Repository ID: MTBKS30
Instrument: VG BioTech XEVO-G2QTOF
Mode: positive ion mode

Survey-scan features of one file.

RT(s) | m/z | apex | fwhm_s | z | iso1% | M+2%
301 | 1406.669 | 7.7e2 | 1 | - | - | -
301 | 442.310 | 6.7e2 | 1 | - | - | -
301 | 421.187 | 5.6e2 | 1 | - | - | -
301 | 455.281 | 7.6e2 | 1 | - | - | -
301 | 221.189 | 1.4e3 | 3 | - | - | -
301 | 517.316 | 7.4e2 | 3 | - | - | -
301 | 235.167 | 5.6e2 | 2 | - | - | -
301 | 439.283 | 1.6e3 | 3 | - | - | -
301 | 440.188 | 8.8e2 | 1 | - | - | -
301 | 437.272 | 5.8e2 | 1 | - | - | -
301 | 723.359 | 1.7e3 | 1 | 1 | 39 | 15
301 | 721.339 | 6.5e2 | 1 | - | - | -
301 | 422.278 | 6.1e2 | 2 | - | - | -
301 | 424.291 | 5.7e2 | 1 | - | - | -
301 | 736.312 | 5.5e2 | 3 | - | - | -
302 | 783.381 | 1.7e3 | 2 | 1 | 42 | -
302 | 707.364 | 6.7e2 | 2 | 1 | 41 | -
302 | 645.375 | 6.3e2 | 2 | - | - | -
302 | 705.347 | 5.6e2 | 2 | - | - | -
302 | 626.274 | 1.5e3 | 1 | - | - | -
302 | 421.273 | 1.4e3 | 3 | - | - | -
302 | 350.149 | 6.4e2 | 3 | 2 | 48 | -
302 | 665.398 | 6.2e2 | 1 | - | - | -
302 | 255.211 | 1.4e3 | 3 | - | - | -
302 | 313.252 | 1.5e3 | 3 | 1 | 30 | -
302 | 395.331 | 1.0e3 | 3 | - | - | -
302 | 661.386 | 6.9e2 | 2 | - | - | -
302 | 823.443 | 5.6e2 | 2 | - | - | -
302 | 466.669 | 5.5e2 | 1 | - | - | -
302 | 583.221 | 1.4e3 | 4 | - | - | -
302 | 379.336 | 1.3e3 | 3 | 1 | 39 | -
302 | 359.189 | 7.2e2 | 3 | - | - | -
302 | 643.381 | 6.8e2 | 1 | - | - | -
302 | 590.276 | 9.8e2 | 2 | - | - | -
302 | 569.235 | 7.1e2 | 2 | - | - | -
302 | 590.292 | 8.3e2 | 1 | - | - | -
302 | 344.146 | 6.3e2 | 2 | 1 | 27 | -
302 | 404.187 | 5.8e2 | 3 | - | - | -
302 | 557.381 | 5.7e2 | 3 | 1 | 42 | -
302 | 485.249 | 5.6e2 | 2 | - | - | -
303 | 661.398 | 8.6e2 | 2 | 1 | 44 | -
303 | 295.240 | 5.6e2 | 2 | - | - | -
303 | 535.222 | 1.3e3 | 3 | 1 | 37 | -
303 | 231.050 | 6.4e2 | 3 | - | - | -
303 | 823.463 | 6.1e2 | 1 | 1 | 47 | -
303 | 665.410 | 8.5e2 | 2 | 1 | 36 | -
303 | 567.226 | 1.4e3 | 1 | - | - | -
303 | 405.272 | 1.0e3 | 1 | - | - | -
303 | 466.672 | 8.1e2 | 3 | - | - | -
303 | 417.244 | 7.4e2 | 1 | 1 | 36 | -
303 | 284.131 | 6.5e2 | 1 | - | - | -
303 | 552.235 | 8.7e2 | 2 | - | - | -
303 | 621.371 | 6.5e2 | 1 | - | - | -
303 | 735.327 | 8.6e2 | 2 | - | - | -
303 | 439.278 | 6.5e2 | 1 | - | - | -
303 | 284.127 | 7.2e2 | 3 | - | - | -
303 | 407.260 | 6.6e2 | 2 | - | - | -
304 | 381.136 | 1.0e3 | 5 | - | - | -
304 | 453.262 | 9.9e2 | 2 | - | - | -
304 | 435.251 | 1.1e3 | 3 | - | - | -
304 | 738.324 | 7.7e2 | 1 | - | - | -
304 | 549.216 | 1.2e3 | 3 | 1 | 38 | -
304 | 599.217 | 1.2e3 | 3 | 1 | 30 | -
304 | 405.275 | 1.3e3 | 3 | - | - | -
304 | 794.350 | 6.2e2 | 2 | - | - | -
304 | 755.330 | 8.4e2 | 1 | - | - | -
304 | 424.290 | 7.8e2 | 4 | - | - | -
304 | 621.361 | 5.9e2 | 1 | - | - | -
305 | 737.333 | 1.8e3 | 4 | 1 | 39 | -
305 | 740.340 | 6.7e2 | 1 | - | - | -
305 | 569.241 | 5.8e2 | 2 | - | - | -
305 | 535.229 | 8.8e2 | 2 | - | - | -
305 | 593.289 | 6.7e2 | 2 | - | - | -
305 | 754.347 | 8.5e2 | 2 | - | - | -
305 | 177.054 | 7.7e2 | 4 | - | - | -
305 | 624.288 | 1.3e3 | 2 | - | - | -
305 | 726.378 | 2.0e3 | 3 | - | - | -
305 | 624.279 | 1.1e3 | 1 | - | - | -
305 | 740.353 | 1.0e3 | 3 | - | - | -
305 | 469.260 | 8.9e2 | 3 | - | - | -
305 | 460.319 | 6.1e2 | 2 | - | - | -
305 | 727.380 | 7.1e2 | 2 | - | - | -
306 | 568.226 | 7.0e2 | 3 | - | - | -
306 | 531.206 | 5.8e2 | 2 | - | - | -
306 | 195.138 | 6.8e2 | 1 | - | - | -
306 | 738.332 | 5.8e2 | 3 | - | - | -
306 | 599.222 | 1.1e3 | 1 | - | - | -
306 | 551.225 | 7.4e2 | 2 | - | - | -
306 | 739.332 | 1.0e3 | 2 | - | - | -
307 | 423.282 | 9.7e2 | 1 | - | - | -
307 | 549.220 | 8.6e2 | 1 | - | - | -
307 | 469.254 | 7.1e2 | 2 | - | - | -
307 | 574.283 | 9.1e2 | 4 | 1 | 35 | -
308 | 471.271 | 5.5e2 | 1 | - | - | -
308 | 705.340 | 8.3e2 | 1 | - | - | -
308 | 231.051 | 6.3e2 | 1 | - | - | -
308 | 533.218 | 6.0e2 | 1 | - | - | -
308 | 421.270 | 1.1e3 | 2 | - | - | -
308 | 187.095 | 5.5e2 | 2 | - | - | -
308 | 405.275 | 6.8e2 | 1 | - | - | -
308 | 365.141 | 1.8e3 | 3 | - | - | -
308 | 592.296 | 6.4e2 | 2 | - | - | -
308 | 424.283 | 5.6e2 | 1 | - | - | -
309 | 421.275 | 1.2e3 | 3 | - | - | -
309 | 443.287 | 6.6e2 | 1 | - | - | -
309 | 517.316 | 7.4e2 | 3 | 1 | 38 | -
309 | 592.286 | 5.6e2 | 1 | - | - | -
309 | 691.375 | 5.9e2 | 2 | - | - | -
309 | 425.303 | 1.4e3 | 3 | - | - | -
309 | 569.237 | 5.7e2 | 0 | 1 | 42 | -
309 | 800.410 | 5.4e2 | 1 | - | - | -
309 | 705.349 | 1.4e3 | 3 | - | - | -
309 | 453.260 | 6.8e2 | 2 | - | - | -
309 | 469.254 | 6.6e2 | 3 | - | - | -
309 | 783.376 | 6.4e2 | 4 | - | - | -
309 | 425.294 | 8.4e2 | 1 | - | - | -
309 | 723.361 | 5.7e2 | 4 | - | - | -
309 | 706.350 | 5.7e2 | 3 | - | - | -
310 | 405.268 | 5.7e2 | 1 | - | - | -
310 | 765.361 | 7.2e2 | 1 | - | - | -
310 | 267.175 | 6.5e2 | 3 | - | - | -
310 | 551.222 | 5.5e2 | 2 | - | - | -
310 | 177.053 | 5.8e2 | 2 | - | - | -
310 | 517.311 | 7.3e2 | 2 | - | - | -
310 | 425.309 | 8.2e2 | 1 | - | - | -
310 | 551.229 | 7.4e2 | 3 | - | - | -
310 | 127.037 | 5.6e2 | 4 | - | - | -
310 | 127.041 | 6.2e2 | 1 | - | - | -
311 | 441.293 | 1.5e3 | 1 | - | - | -
311 | 111.020 | 9.1e2 | 13 | - | - | -
311 | 576.302 | 7.2e2 | 1 | - | - | -
311 | 1365.069 | 1.9e3 | 1 | - | - | -
311 | 254.154 | 6.1e2 | 1 | - | - | -
311 | 1365.385 | 1.9e3 | 3 | 1 | 10 | -
311 | 1365.713 | 1.0e3 | 3 | - | - | -
311 | 441.301 | 9.5e2 | 1 | - | - | -
311 | 541.205 | 6.6e2 | 3 | - | - | -
311 | 1364.050 | 1.8e3 | 3 | 3 | 177 | -
311 | 535.234 | 7.9e2 | 2 | 1 | 40 | -
311 | 149.132 | 1.0e3 | 3 | - | - | -
312 | 576.307 | 5.7e2 | 1 | - | - | -
312 | 586.241 | 5.5e2 | 3 | - | - | -
312 | 549.216 | 1.2e3 | 6 | 1 | 45 | -
314 | 470.254 | 6.0e2 | 2 | - | - | -
314 | 451.251 | 5.8e2 | 2 | - | - | -
314 | 485.253 | 8.2e2 | 2 | - | - | -
314 | 107.086 | 6.1e2 | 4 | - | - | -
314 | 567.235 | 5.7e2 | 1 | - | - | -
314 | 1056.505 | 9.3e2 | 0 | - | - | -
314 | 1175.612 | 8.2e2 | 1 | 1 | 21 | -
314 | 1175.847 | 6.4e2 | 1 | - | - | -
314 | 787.311 | 6.3e2 | 1 | - | - | -
314 | 467.246 | 6.2e2 | 1 | - | - | -
314 | 1213.550 | 1.3e3 | 3 | - | - | -
314 | 1365.404 | 9.9e2 | 1 | - | - | -
314 | 269.120 | 6.3e2 | 2 | - | - | -
314 | 567.215 | 6.2e2 | 1 | - | - | -
314 | 874.364 | 5.7e2 | 1 | - | - | -
314 | 1214.064 | 7.9e2 | 1 | 1 | 30 | -
314 | 1218.582 | 1.4e3 | 2 | - | - | -
314 | 425.202 | 1.2e3 | 2 | - | - | -
314 | 485.250 | 6.6e2 | 1 | - | - | -
315 | 1111.545 | 1.4e3 | 3 | - | - | -
315 | 1214.041 | 1.1e3 | 1 | - | - | -
315 | 286.638 | 9.5e2 | 3 | 2 | 43 | -
315 | 470.260 | 7.0e2 | 1 | - | - | -
315 | 295.641 | 6.4e2 | 3 | - | - | -
315 | 1111.531 | 1.4e3 | 1 | - | - | -
315 | 911.927 | 1.0e3 | 2 | 2 | 111 | -
315 | 1092.510 | 7.4e2 | 1 | - | - | -
315 | 1196.574 | 7.1e2 | 1 | - | - | -
315 | 1214.555 | 6.9e2 | 1 | - | - | -
315 | 646.253 | 6.5e2 | 1 | - | - | -
315 | 277.633 | 1.5e3 | 3 | 2 | 36 | -
315 | 776.340 | 1.1e3 | 2 | - | - | -
315 | 1213.054 | 1.1e3 | 3 | - | - | -
315 | 912.925 | 8.1e2 | 1 | - | - | -
315 | 469.265 | 1.6e3 | 1 | - | - | -
315 | 265.159 | 1.2e3 | 3 | - | - | -
315 | 1104.101 | 1.1e3 | 2 | - | - | -
315 | 1115.578 | 8.6e2 | 1 | - | - | -
315 | 135.117 | 8.5e2 | 5 | - | - | -
315 | 1094.543 | 8.1e2 | 1 | 1 | 39 | -
315 | 606.278 | 5.8e2 | 0 | - | - | -
315 | 284.172 | 7.7e2 | 3 | - | - | -
315 | 593.283 | 1.6e3 | 3 | 1 | 17 | -
315 | 1204.546 | 1.6e3 | 1 | 2 | 73 | -
315 | 1364.717 | 1.0e3 | 1 | - | - | -
315 | 1105.370 | 6.9e2 | 1 | - | - | -
315 | 1092.523 | 1.2e3 | 3 | 1 | 63 | -
315 | 295.644 | 6.3e2 | 1 | - | - | -
316 | 1204.043 | 1.2e3 | 1 | 1 | 80 | -
316 | 1192.511 | 1.1e3 | 1 | - | - | -
316 | 1212.053 | 1.0e3 | 1 | 2 | 121 | -
316 | 1194.541 | 5.4e2 | 2 | - | - | -
316 | 543.224 | 1.1e3 | 2 | - | - | -
316 | 1092.504 | 9.5e2 | 1 | 1 | 81 | -
316 | 1212.036 | 9.3e2 | 1 | 2 | 134 | -
316 | 470.246 | 5.7e2 | 1 | - | - | -
316 | 1105.349 | 1.1e3 | 1 | - | - | -
